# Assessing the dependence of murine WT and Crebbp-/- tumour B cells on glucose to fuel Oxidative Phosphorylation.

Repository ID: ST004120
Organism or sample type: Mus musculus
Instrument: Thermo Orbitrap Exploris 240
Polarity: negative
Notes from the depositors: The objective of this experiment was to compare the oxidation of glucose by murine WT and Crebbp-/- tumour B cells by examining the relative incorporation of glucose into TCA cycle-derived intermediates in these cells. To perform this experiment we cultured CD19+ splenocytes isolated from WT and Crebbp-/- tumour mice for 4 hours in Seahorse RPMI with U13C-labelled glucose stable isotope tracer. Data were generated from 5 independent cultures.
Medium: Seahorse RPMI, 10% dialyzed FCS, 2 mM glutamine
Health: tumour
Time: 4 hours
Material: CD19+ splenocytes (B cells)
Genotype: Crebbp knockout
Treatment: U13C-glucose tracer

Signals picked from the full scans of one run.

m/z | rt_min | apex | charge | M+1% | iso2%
433.072 | 7.82 | 3.1e4 | - | - | -
149.010 | 7.82 | 3.0e4 | - | - | -
146.059 | 7.83 | 1.2e5 | - | - | -
308.057 | 7.83 | 9.2e4 | - | - | -
686.235 | 7.83 | 8.0e4 | - | - | -
183.018 | 7.83 | 6.7e4 | - | - | -
145.067 | 7.83 | 6.4e4 | - | - | -
125.036 | 7.83 | 4.3e4 | - | - | -
635.200 | 7.85 | 4.2e4 | - | - | -
629.182 | 7.85 | 4.1e4 | - | - | -
467.148 | 7.87 | 1.8e5 | - | - | -
678.237 | 7.87 | 8.5e4 | - | - | -
461.131 | 7.87 | 8.1e4 | - | - | -
445.154 | 7.87 | 7.7e4 | - | - | -
282.995 | 7.87 | 4.8e4 | - | - | -
423.001 | 7.87 | 4.1e4 | - | - | -
656.241 | 7.87 | 3.9e4 | - | - | -
725.195 | 7.87 | 3.8e4 | - | - | -
158.046 | 7.87 | 3.4e4 | - | - | -
378.994 | 7.87 | 3.1e4 | - | - | -
156.030 | 7.87 | 3.0e4 | - | - | -
100.934 | 7.88 | 2.1e5 | - | - | -
195.906 | 7.88 | 1.9e5 | - | - | -
277.115 | 7.88 | 1.9e5 | - | - | -
272.883 | 7.88 | 1.8e5 | - | - | -
182.987 | 7.88 | 1.6e5 | - | - | -
200.997 | 7.88 | 1.5e5 | - | - | -
514.107 | 7.88 | 9.0e4 | - | - | -
721.274 | 7.88 | 6.4e4 | - | - | -
672.219 | 7.88 | 3.3e4 | - | - | -
510.185 | 7.90 | 2.7e5 | 1 | 22 | -
321.079 | 7.90 | 9.2e4 | - | - | -
315.071 | 7.90 | 4.8e4 | - | - | -
519.123 | 7.90 | 4.6e4 | - | - | -
127.076 | 7.90 | 4.3e4 | - | - | -
664.221 | 7.90 | 4.3e4 | - | - | -
447.116 | 7.90 | 4.0e4 | - | - | -
487.178 | 7.90 | 3.4e4 | - | - | -
110.072 | 7.90 | 3.0e4 | - | - | -
489.130 | 7.90 | 3.0e4 | - | - | -
114.020 | 7.91 | 2.6e5 | - | - | -
553.222 | 7.91 | 1.3e5 | 1 | 20 | -
496.169 | 7.91 | 1.1e5 | - | - | -
453.133 | 7.91 | 8.9e4 | - | - | -
315.062 | 7.91 | 7.2e4 | - | - | -
171.026 | 7.91 | 5.2e4 | - | - | -
132.043 | 7.91 | 4.5e4 | - | - | -
331.008 | 7.91 | 3.2e4 | - | - | -
251.005 | 7.91 | 3.0e4 | - | - | -
285.082 | 7.93 | 4.9e5 | 1 | 8 | -
153.028 | 7.93 | 1.8e5 | - | - | -
557.144 | 7.93 | 1.5e5 | 1 | 21 | -
187.004 | 7.93 | 8.3e4 | - | - | -
382.989 | 7.93 | 7.8e4 | - | - | -
350.069 | 7.93 | 7.6e4 | - | - | -
562.160 | 7.93 | 7.5e4 | 1 | 36 | -
500.091 | 7.93 | 7.4e4 | - | - | -
263.100 | 7.93 | 6.7e4 | - | - | -
307.064 | 7.93 | 5.1e4 | - | - | -
307.008 | 7.93 | 5.1e4 | - | - | -
505.108 | 7.93 | 4.4e4 | - | - | -
301.047 | 7.93 | 4.2e4 | - | - | -
768.231 | 7.93 | 3.1e4 | - | - | -
146.046 | 7.94 | 5.4e5 | - | - | -
320.090 | 7.94 | 2.3e5 | 1 | 11 | -
193.021 | 7.94 | 9.8e4 | - | - | -
349.066 | 7.94 | 6.0e4 | - | - | -
341.109 | 7.94 | 5.4e4 | - | - | -
226.996 | 7.94 | 4.0e4 | - | - | -
473.162 | 7.94 | 3.9e4 | - | - | -
373.054 | 7.94 | 3.5e4 | - | - | -
258.992 | 7.94 | 3.1e4 | - | - | -
368.038 | 7.96 | 9.1e4 | - | - | -
306.011 | 7.96 | 6.3e4 | - | - | -
195.051 | 7.97 | 1.3e5 | - | - | -
342.072 | 7.97 | 6.4e4 | - | - | -
300.081 | 7.97 | 3.6e4 | - | - | -
575.204 | 7.97 | 3.4e4 | - | - | -
672.136 | 7.99 | 7.4e4 | - | - | -
276.932 | 7.99 | 7.2e4 | - | - | -
336.898 | 7.99 | 5.3e4 | - | - | -
272.019 | 7.99 | 4.5e4 | - | - | -
632.256 | 7.99 | 3.1e4 | - | - | -
667.119 | 8.01 | 2.1e5 | 1 | 22 | 13
377.142 | 8.01 | 1.8e5 | 1 | 14 | -
232.925 | 8.01 | 1.4e5 | - | - | -
208.935 | 8.01 | 4.8e4 | - | - | -
240.022 | 8.01 | 4.2e4 | - | - | -
221.077 | 8.01 | 4.1e4 | - | - | -
206.047 | 8.02 | 2.7e5 | - | - | -
154.947 | 8.02 | 1.8e5 | - | - | -
321.130 | 8.02 | 9.8e4 | - | - | -
250.037 | 8.02 | 8.6e4 | - | - | -
355.098 | 8.02 | 7.1e4 | - | - | -
235.954 | 8.02 | 7.0e4 | - | - | -
174.955 | 8.02 | 6.0e4 | - | - | -
343.063 | 8.02 | 5.6e4 | - | - | -
268.071 | 8.02 | 5.5e4 | - | - | -
540.054 | 8.02 | 5.0e4 | - | - | -
444.199 | 8.02 | 4.7e4 | - | - | -
